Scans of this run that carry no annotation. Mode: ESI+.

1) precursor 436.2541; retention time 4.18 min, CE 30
97.065 79
123.117 100
163.170 81
277.331 72
320.911 66

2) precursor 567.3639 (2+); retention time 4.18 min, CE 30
123.117 21
202.107 28
284.186 11
325.723 17
384.736 13
425.775 22
426.274 21
526.325 47
526.824 24
567.365 100

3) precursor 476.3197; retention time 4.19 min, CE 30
59.060 48
81.070 70
88.112 72
97.064 38
106.883 39
123.117 100
190.049 38
202.108 86
285.186 56
297.691 36

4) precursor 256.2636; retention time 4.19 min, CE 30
60.643 8
71.364 8
99.257 7
101.317 8
122.396 9
256.263 100

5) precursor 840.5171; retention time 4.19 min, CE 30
125.000 2
184.073 100
185.077 2
840.530 3

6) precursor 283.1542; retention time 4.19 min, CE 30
58.202 70
83.085 88
121.101 82
283.152 100

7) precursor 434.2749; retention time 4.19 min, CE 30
59.060 40
74.096 41
88.112 100
123.080 35
123.117 69
202.109 50
238.269 34
256.120 35
312.212 29

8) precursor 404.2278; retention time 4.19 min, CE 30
74.096 32
84.915 32
88.112 100
179.856 24
182.172 34

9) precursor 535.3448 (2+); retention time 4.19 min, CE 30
113.060 100
123.081 83
167.747 93
168.425 70
517.855 81

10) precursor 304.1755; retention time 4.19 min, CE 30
73.690 100
79.095 80
105.340 92
122.932 72
201.610 86

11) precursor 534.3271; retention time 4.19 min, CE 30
57.364 50
86.116 51
94.065 100
157.733 65
177.323 65

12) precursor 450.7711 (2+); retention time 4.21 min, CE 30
99.045 16
120.057 100
123.117 33
202.108 17
216.124 18
450.774 22
485.289 13
594.736 13
699.412 38
869.599 12

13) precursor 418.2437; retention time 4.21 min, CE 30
59.060 70
88.112 100
144.882 44
218.032 37
309.887 38

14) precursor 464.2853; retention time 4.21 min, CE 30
88.112 71
97.064 45
109.101 100
145.171 43
379.076 44

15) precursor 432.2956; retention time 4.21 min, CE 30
52.080 34
59.060 45
80.014 25
88.112 100
119.086 30
180.006 30
198.970 28
391.918 26

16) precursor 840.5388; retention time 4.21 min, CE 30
125.000 2
184.073 100
185.076 3

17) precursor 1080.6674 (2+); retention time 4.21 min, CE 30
166.159 25
184.170 20
202.108 18
216.123 39
285.181 19
385.272 10
499.301 10
568.368 9
973.614 10
1080.666 100

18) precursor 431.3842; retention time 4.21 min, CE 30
51.073 43
59.060 75
88.112 100
123.080 49

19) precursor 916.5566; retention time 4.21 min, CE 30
102.091 8
123.117 3
184.073 100
184.170 4
202.108 5
375.774 4
382.919 4
476.318 4
617.904 6
916.557 7

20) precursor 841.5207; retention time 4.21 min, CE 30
125.000 3
184.073 100
185.077 10

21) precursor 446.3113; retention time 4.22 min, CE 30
58.725 23
88.112 100
144.760 27
157.917 21
226.553 25

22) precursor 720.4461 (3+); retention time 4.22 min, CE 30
166.159 13
184.074 92
202.108 30
216.123 38
284.188 13
649.072 17
649.413 17
649.734 12
720.447 100
989.091 13

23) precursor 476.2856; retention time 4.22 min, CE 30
88.112 64
102.091 36
123.117 88
184.133 38
202.109 100
258.042 31
284.684 56
285.186 45
303.950 38
334.733 36

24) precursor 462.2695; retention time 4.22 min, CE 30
65.649 48
68.201 47
88.112 100
97.064 56
102.127 74
141.414 54
156.549 50
336.435 50

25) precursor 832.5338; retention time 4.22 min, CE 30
184.052 3
184.073 100
185.077 7
649.455 2

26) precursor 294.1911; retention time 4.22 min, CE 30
65.823 84
69.817 80
93.309 80
114.741 100
162.268 96
186.100 81
242.333 74

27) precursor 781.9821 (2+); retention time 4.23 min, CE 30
184.073 30
202.107 24
216.123 100
285.181 20
298.201 27
391.745 21
533.332 21
674.920 22
781.982 79
1265.767 22

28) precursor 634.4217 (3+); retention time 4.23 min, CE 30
184.073 60
184.170 23
202.107 21
334.726 14
375.767 28
476.317 39
476.819 21
534.030 15
634.420 100
868.554 23

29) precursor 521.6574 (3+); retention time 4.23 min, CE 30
202.108 34
216.123 100
284.684 30
285.184 21
391.744 48
450.287 30
450.621 30
485.284 21
521.657 37
699.410 28

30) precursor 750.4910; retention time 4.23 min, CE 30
98.057 2
111.841 2
121.101 3
122.054 3
123.117 4
184.073 100
369.174 3
672.423 4

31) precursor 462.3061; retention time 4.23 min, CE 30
59.061 55
88.112 86
102.127 100
121.102 56
174.114 61
372.240 53

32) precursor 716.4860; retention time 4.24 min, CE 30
89.060 6
109.087 2
133.086 4
184.073 100
185.077 4
250.957 2

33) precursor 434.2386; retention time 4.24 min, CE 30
59.060 73
74.097 60
88.112 97
106.129 49
123.117 88
143.094 62
184.133 85
202.107 100
216.125 71
234.179 50

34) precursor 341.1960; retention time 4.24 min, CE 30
78.944 95
97.065 92
209.079 100
325.106 100

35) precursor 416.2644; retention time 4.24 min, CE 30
53.832 44
76.675 45
88.112 100
113.121 46
119.085 86
124.593 40
151.259 51

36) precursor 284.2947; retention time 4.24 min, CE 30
73.416 10
284.295 100

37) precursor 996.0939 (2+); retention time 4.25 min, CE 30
166.160 22
184.074 15
202.108 25
216.123 100
285.182 26
298.200 27
360.166 19
485.288 21
888.530 22
996.092 70

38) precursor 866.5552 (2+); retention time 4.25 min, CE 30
166.159 19
184.073 17
184.169 54
202.107 23
216.123 61
285.181 22
298.201 18
617.906 13
759.996 14
866.557 100

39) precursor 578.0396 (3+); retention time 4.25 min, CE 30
202.107 32
216.123 50
284.683 33
285.184 19
334.728 24
391.744 32
485.285 21
506.666 32
507.000 26
578.040 100

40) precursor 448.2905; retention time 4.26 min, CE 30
50.435 13
88.112 100
111.081 15
114.554 14
139.061 13

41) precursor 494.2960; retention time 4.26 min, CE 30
81.768 65
87.834 83
101.059 100
120.165 73
129.702 92
352.708 86

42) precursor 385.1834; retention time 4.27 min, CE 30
51.947 50
59.060 53
109.065 100
123.042 66
135.031 46
180.836 47
184.074 89
230.829 52
309.280 58

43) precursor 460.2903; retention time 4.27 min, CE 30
59.061 58
88.112 89
119.085 100
184.073 42
226.830 39
448.054 44

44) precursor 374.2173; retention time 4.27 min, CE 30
50.490 29
54.736 33
56.663 28
88.112 100
123.080 41
169.086 33
259.401 31

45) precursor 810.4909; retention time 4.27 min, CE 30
86.097 4
184.073 100
286.182 2
627.455 3
669.484 3

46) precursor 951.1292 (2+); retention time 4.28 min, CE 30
184.169 67
202.107 15
285.180 18
302.196 13
385.269 15
658.944 15
659.444 14
800.540 17
801.035 25
951.129 100

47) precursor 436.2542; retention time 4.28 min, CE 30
99.043 84
123.117 98
193.032 100
253.063 82

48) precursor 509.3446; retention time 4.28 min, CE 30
59.060 11
70.004 7
85.868 8
88.112 11
137.144 7
178.974 7
402.886 7
509.344 100

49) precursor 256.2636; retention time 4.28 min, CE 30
61.890 8
66.996 7
203.107 8
234.756 8
256.264 100

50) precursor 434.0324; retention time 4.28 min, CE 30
59.060 100
78.079 39
88.112 97
97.064 50
123.117 65
184.073 66
423.798 40

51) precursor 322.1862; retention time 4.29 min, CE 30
80.863 88
82.014 100
189.657 88

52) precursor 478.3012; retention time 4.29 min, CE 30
59.061 45
88.112 100
97.064 49
306.316 38

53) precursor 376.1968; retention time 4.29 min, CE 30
66.788 40
74.517 38
88.112 100
96.845 38
99.043 44
103.621 36
123.117 39

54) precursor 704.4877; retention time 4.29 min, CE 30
86.096 3
99.044 2
184.073 100
184.095 2
185.077 5
186.078 2
258.736 2
445.814 2
457.176 2
704.482 3

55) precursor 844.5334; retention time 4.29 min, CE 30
104.107 3
125.000 2
184.052 3
184.073 100
185.077 5

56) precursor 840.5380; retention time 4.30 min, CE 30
184.073 100
840.540 4

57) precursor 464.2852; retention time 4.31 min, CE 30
88.112 100
91.074 40
101.140 44
244.769 35

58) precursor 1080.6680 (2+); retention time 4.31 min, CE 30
166.159 16
184.169 25
202.108 10
216.123 28
284.186 9
285.181 18
298.202 12
385.270 9
973.611 9
1080.665 100

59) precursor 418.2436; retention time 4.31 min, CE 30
74.096 36
77.084 35
88.112 100
109.102 41
136.964 36

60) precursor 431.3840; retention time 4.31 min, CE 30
77.737 45
88.112 100
118.701 46
140.483 49
154.672 50
174.273 47
184.361 43
209.080 44
231.536 46

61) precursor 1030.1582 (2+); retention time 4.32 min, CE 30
166.160 14
184.169 29
216.123 32
298.202 8
324.214 9
923.599 12
1030.159 100
1031.662 16
1876.112 9
1877.158 12

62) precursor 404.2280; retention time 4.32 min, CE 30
57.888 23
88.112 100
99.044 32
313.193 26

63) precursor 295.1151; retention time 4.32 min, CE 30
63.865 20
69.069 21
85.250 21
157.784 21
245.446 20
295.117 100

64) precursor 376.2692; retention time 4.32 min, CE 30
59.061 51
88.112 100
115.075 53
184.075 47

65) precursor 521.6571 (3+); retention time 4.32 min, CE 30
202.106 31
216.124 100
284.683 33
285.186 63
379.244 27
392.242 27
450.616 34
450.958 26
485.287 28
699.403 34

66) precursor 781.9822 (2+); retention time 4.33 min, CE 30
184.073 43
202.107 32
216.123 89
285.182 29
298.201 44
533.333 26
574.372 26
674.922 36
781.982 100
1265.763 26

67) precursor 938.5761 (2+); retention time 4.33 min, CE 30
166.159 31
184.074 52
202.108 35
216.124 62
246.134 47
285.183 38
298.203 33
328.212 27
938.565 100
940.091 21

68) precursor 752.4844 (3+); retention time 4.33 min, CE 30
166.159 11
184.073 73
202.108 28
216.123 34
284.186 12
285.184 12
312.715 26
485.286 14
680.783 10
752.485 100

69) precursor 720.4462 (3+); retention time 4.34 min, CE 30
166.160 13
184.073 100
184.170 17
202.108 30
216.124 29
285.184 12
485.283 11
687.418 12
720.448 83
932.078 10

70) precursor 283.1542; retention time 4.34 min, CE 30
59.257 84
108.640 71
117.701 79
152.664 74
158.313 84
197.418 100
200.090 84
270.039 72

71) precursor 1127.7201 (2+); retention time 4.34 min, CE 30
166.159 42
202.108 27
216.123 36
285.181 28
298.202 28
423.322 18
485.285 21
581.379 18
624.420 20
1127.732 100

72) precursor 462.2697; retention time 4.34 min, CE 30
53.000 30
88.112 100
102.128 53
334.778 29
377.232 32

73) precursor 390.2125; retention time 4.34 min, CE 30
54.079 29
88.112 68
102.127 27
149.024 100
184.074 81
241.756 34

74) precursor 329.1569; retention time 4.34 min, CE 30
119.973 96
123.042 83
177.063 94
197.077 93
255.120 100

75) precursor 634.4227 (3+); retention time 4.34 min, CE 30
184.073 100
202.107 11
286.663 8
375.512 9
476.318 10
493.390 17
585.382 12
617.246 8
634.415 49
868.548 11

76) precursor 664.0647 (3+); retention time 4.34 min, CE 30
184.073 100
202.107 25
216.123 57
284.685 12
285.183 14
485.288 13
592.693 15
593.026 16
664.065 23
846.996 16

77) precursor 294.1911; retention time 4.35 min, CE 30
82.401 77
124.395 100
189.297 94
275.040 79

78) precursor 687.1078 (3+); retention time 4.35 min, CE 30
184.073 70
184.170 23
202.108 27
216.124 38
373.822 16
448.290 16
615.741 19
687.111 100
868.529 18
881.558 19

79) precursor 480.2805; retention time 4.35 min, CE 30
59.060 41
62.060 100
83.086 50
88.112 57
97.101 54
176.798 46
197.162 43
316.186 46

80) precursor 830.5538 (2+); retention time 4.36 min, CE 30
184.073 100
185.077 2
216.124 2
830.545 14

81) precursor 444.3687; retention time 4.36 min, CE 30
59.060 62
88.112 73
102.128 45
157.050 100
411.224 30

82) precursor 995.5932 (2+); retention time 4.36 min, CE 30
166.160 29
202.107 32
216.123 100
285.182 26
298.202 49
499.300 20
888.536 21
889.028 17
995.592 56
1694.004 18

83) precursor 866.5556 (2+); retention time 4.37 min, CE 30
152.090 3
184.073 100
202.108 4
285.184 3
683.474 9
807.462 6
848.528 3
866.556 21
1068.573 3
1175.290 3

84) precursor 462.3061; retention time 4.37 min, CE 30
73.078 32
88.112 100
88.873 33
99.044 39
102.128 69
127.073 33
328.255 47
331.655 33
343.315 32
355.396 32

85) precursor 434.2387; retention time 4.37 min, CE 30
59.060 40
74.096 79
88.112 100
97.065 52
98.898 41
99.044 44
141.922 48
317.087 40

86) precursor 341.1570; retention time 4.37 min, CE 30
220.071 39
225.865 40
341.156 100

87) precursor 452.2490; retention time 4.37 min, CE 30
74.097 29
88.112 48
89.060 100
99.045 37
133.085 70
192.903 33
224.167 29
239.150 91

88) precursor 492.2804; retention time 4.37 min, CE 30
59.060 71
72.959 48
88.112 100
200.233 51

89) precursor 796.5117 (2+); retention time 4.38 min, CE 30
184.052 3
184.073 100
778.521 9
779.022 5
796.512 9

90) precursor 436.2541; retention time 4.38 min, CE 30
59.060 64
74.097 62
97.064 84
149.023 100
184.075 60
192.788 59
261.011 73
367.382 61

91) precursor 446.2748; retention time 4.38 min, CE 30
69.070 31
88.112 100
95.084 41
102.128 50
123.080 44
222.255 35
257.264 34
358.803 33
432.408 38

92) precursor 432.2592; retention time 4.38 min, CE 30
51.394 31
69.432 27
72.756 29
88.112 100
89.619 26
154.534 26
184.219 27
210.791 27

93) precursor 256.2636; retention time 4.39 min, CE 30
111.044 9
151.989 9
194.010 10
256.263 100

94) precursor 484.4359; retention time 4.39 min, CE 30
88.112 64
143.984 43
384.349 85
453.125 44
484.434 100

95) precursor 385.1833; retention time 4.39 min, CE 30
83.102 42
88.112 68
96.071 50
97.065 100
115.858 40
205.117 47
222.895 45
235.840 60
342.203 48

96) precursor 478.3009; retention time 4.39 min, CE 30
59.060 32
72.025 35
88.112 100
95.085 32
99.044 39
104.078 31
403.063 38

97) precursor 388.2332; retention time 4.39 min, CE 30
68.640 16
88.112 100
108.183 18
115.385 23
141.460 19
373.371 18

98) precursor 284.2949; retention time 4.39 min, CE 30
55.026 10
55.423 12
59.355 9
91.226 10
109.261 9
124.506 10
162.894 11
164.468 9
284.295 100

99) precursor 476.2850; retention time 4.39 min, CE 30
88.112 100
97.065 62
99.045 44
109.099 41
265.728 52
399.805 40

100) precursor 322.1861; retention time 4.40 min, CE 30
57.034 100
96.855 81
111.079 82
129.050 83

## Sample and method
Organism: Caenorhabditis elegans
MS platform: Thermo Orbitrap ID-X Tribrid
Sample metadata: time: day 1 adult; medium: NGM plates with OP50, 51 mM NaCl; material: whole worms (day 1 adults); genotype: osm-8(dr170) mutant; method: positive mode lipidomics, C18; sample source: C.Elegans tissue
Study: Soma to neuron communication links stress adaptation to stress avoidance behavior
